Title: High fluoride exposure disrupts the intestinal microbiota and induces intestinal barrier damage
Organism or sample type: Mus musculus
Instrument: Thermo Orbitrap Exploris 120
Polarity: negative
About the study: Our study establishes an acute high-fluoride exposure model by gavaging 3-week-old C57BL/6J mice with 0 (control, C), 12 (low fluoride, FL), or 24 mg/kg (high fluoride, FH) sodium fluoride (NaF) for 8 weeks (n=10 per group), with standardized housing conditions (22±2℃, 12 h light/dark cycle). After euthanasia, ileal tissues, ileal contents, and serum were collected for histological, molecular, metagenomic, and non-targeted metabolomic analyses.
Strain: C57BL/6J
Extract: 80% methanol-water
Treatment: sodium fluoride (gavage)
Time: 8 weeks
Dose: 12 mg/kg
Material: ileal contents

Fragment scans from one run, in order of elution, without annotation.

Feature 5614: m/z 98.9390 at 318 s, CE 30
55.0189 2
98.9389 100

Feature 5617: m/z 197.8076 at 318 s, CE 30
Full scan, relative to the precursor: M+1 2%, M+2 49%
160.8418 24
162.8387 65
197.8076 100

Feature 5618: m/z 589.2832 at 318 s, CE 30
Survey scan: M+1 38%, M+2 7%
96.9600 2
116.9285 1
200.8591 1
350.2366 1
366.2748 2
453.2308 2
481.3020 2
589.2825 100

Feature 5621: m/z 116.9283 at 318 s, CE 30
73.0294 1
99.9255 1
116.9283 100

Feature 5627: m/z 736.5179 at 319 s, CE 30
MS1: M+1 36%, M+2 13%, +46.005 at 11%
81.8371 4
736.5167 100

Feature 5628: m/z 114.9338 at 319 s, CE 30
41.9985 1
97.9311 2
99.9257 3
114.9338 100

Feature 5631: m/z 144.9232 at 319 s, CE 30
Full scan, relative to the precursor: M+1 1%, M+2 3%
100.9334 100

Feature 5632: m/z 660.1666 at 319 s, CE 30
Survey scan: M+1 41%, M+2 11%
511.1578 10
526.1815 16
570.1709 100
571.1744 8

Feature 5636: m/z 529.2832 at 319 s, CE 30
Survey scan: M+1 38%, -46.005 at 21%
96.9599 1
116.9282 3
483.1786 1
483.3108 4
529.2817 100

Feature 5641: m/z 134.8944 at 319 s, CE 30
134.8662 2
134.8943 100
134.9217 1

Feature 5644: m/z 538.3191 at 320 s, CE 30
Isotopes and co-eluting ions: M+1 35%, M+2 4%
78.9590 5
141.9601 6
152.9955 33
164.9047 3
196.8946 3
205.9313 2
236.9256 3
241.2173 6
253.2168 12
395.2197 3
437.2662 2
446.1935 3
451.2809 6
461.1392 4
478.1419 5
478.2898 3
502.1644 6
538.3194 100

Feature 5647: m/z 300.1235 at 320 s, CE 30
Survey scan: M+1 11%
134.8943 1
135.8938 1
136.8917 2
138.0193 7
149.0974 1
187.9429 1
199.8504 6
200.8491 1
300.1233 100

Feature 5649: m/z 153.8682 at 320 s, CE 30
58.0227 1
113.9385 1
153.8683 100

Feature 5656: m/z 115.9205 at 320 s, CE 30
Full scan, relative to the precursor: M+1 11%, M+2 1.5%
99.9257 5
115.9205 100

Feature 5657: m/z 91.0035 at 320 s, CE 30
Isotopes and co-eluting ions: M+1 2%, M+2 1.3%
44.9981 100

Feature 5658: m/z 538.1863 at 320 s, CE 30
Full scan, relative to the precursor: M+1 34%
78.9589 18
141.9599 27
152.9955 100
164.9047 9
178.8843 9
196.8951 9
205.9315 13
222.9338 11
235.9178 11
241.2167 29
253.2168 27
395.2193 17
436.2466 11
461.1387 21
478.1422 21
478.2869 10
502.1654 27
538.1904 19

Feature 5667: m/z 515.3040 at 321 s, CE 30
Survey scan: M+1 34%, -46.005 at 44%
469.2940 1
515.3026 100

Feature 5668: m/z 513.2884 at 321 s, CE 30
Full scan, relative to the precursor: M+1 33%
57.0330 4
80.9650 3
96.9597 2
100.9335 1
116.9282 1
283.2384 1
445.2936 1
469.3038 2
513.2872 100

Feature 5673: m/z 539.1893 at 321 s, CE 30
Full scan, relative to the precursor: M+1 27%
78.9589 23
141.9597 19
142.9611 9
152.9955 100
224.0704 9
241.2167 17
242.2200 10
253.2168 74
254.2199 23
403.1933 10
431.1974 10
447.1858 14
462.1411 17
471.3105 95
478.2899 15
479.1419 16
493.1900 9
503.1674 22

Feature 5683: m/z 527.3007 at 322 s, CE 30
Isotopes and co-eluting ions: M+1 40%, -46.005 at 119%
78.9862 2
96.9604 2
100.9339 1
116.9288 3
137.0244 4
144.9233 1
152.9964 2
224.0711 1
241.2169 13
242.2201 11
242.2485 1
466.2944 1
467.2954 4
481.1637 4
483.2760 7
491.3399 1
509.2888 11
527.2963 100

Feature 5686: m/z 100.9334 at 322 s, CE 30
99.9257 1
100.9333 100
101.0240 1

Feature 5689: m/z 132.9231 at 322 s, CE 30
100.9334 21
115.9205 100
132.9230 41

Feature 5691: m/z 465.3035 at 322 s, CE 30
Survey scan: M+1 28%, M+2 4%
96.9599 7
465.3028 100

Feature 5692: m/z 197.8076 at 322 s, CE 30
160.8418 24
162.8387 64
197.8075 100

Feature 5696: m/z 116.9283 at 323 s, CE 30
73.0295 1
99.9255 1
116.9282 100

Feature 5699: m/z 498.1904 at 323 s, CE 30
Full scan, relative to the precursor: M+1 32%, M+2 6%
100.9334 100
115.9442 21
116.9283 31
125.9281 11
170.9383 11
207.9819 12
252.9553 26
309.2538 43
334.2492 13
352.2596 28
367.1685 32
375.1716 13
393.1839 43
418.1789 59
434.1725 11
436.1899 32
462.1696 20
498.1898 39

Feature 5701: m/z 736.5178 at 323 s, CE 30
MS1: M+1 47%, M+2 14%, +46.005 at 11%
736.1664 1
736.5146 100
736.7898 1
736.8602 1

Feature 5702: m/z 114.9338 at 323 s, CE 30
41.9984 1
97.9311 2
99.9257 4
114.9338 100

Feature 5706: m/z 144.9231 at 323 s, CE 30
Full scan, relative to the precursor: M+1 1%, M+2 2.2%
100.9333 100

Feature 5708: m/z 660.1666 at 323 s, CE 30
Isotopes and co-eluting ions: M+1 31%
130.0871 29
227.1397 13
353.1818 8
511.1572 10
526.1821 17
570.1710 100
571.1730 8

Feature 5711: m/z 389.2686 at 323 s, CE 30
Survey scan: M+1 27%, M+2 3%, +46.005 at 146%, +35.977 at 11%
345.2782 1
389.2679 100

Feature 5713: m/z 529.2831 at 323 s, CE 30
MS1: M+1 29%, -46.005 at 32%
80.9649 1
96.9601 1
116.9285 5
253.2170 1
483.1626 1
485.2798 1
529.2821 100

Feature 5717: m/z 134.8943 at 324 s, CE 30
134.8661 2
134.8943 100
134.9215 1

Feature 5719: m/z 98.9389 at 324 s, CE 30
55.0188 1
75.9835 1
96.0897 1
98.9390 100

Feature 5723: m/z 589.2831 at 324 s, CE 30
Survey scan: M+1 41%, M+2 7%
96.9602 2
116.9282 1
128.0101 1
200.8588 3
255.2326 1
303.2339 1
333.2095 1
336.2214 1
350.2354 3
351.2388 1
453.2305 2
543.1154 1
554.2349 1
589.2829 100

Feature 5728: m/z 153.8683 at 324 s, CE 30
153.0190 1
153.8683 100

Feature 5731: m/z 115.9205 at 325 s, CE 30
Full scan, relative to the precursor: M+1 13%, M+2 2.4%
99.9256 5
115.9204 100

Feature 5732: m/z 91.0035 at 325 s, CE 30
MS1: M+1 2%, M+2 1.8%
44.9981 100

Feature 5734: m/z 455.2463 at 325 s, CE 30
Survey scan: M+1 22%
83.9416 1
91.0550 2
100.9336 1
152.9964 1
206.9118 1
227.2012 7
241.2155 1
407.2788 2
408.2828 5
409.2873 9
455.2446 100

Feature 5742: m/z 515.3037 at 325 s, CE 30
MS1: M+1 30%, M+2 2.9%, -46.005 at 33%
469.2936 2
515.3024 100

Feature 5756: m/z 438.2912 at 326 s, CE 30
196.0376 11
241.2166 100
392.2874 21

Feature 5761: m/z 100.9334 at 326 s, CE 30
99.9256 1
100.9333 100

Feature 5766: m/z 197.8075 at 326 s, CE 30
160.8417 23
162.8388 62
197.8075 100

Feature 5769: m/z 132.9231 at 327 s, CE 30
100.9334 22
115.9204 100
132.9230 40

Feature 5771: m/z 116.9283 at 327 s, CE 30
99.9257 2
116.9283 100

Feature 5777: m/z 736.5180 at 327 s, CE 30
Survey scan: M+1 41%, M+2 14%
81.8371 4
736.5165 100

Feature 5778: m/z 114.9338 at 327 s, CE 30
71.0137 1
97.9310 1
99.9255 3
114.9338 100

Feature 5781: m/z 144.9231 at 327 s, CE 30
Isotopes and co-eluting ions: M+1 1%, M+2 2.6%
100.9333 100

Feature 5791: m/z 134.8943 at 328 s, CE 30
134.8661 2
134.8943 100
134.9215 1

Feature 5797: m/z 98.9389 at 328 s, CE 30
55.0189 2
98.9390 100

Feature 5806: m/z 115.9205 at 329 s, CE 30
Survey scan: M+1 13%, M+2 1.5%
99.9256 4
115.9204 100

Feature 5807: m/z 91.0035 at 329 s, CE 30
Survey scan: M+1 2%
44.9981 100

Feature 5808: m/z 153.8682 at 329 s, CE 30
63.0332 1
109.0285 1
153.8683 100

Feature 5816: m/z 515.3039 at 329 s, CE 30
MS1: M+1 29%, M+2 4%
116.9283 2
515.3024 100

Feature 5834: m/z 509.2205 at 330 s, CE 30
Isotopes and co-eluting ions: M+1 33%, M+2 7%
78.9590 9
80.9652 8
96.9599 26
99.9260 4
116.9283 87
140.0116 48
152.9961 12
227.2015 9
281.2479 84
463.3392 6
471.3085 8
473.2102 8
474.2063 100

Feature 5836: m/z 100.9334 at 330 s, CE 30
99.9256 1
100.9333 100

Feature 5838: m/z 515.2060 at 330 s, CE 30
100.9333 17
116.9283 100
180.9707 8
375.1729 8
393.1842 22
417.1835 12
431.1623 11
435.1937 21

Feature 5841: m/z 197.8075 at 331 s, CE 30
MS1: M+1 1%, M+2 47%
160.8418 23
162.8388 66
197.8075 100

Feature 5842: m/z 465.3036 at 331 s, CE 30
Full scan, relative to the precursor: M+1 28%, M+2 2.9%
96.9599 8
465.3027 100

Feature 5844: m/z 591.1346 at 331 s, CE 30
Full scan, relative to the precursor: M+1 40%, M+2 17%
200.8583 100
201.8586 5
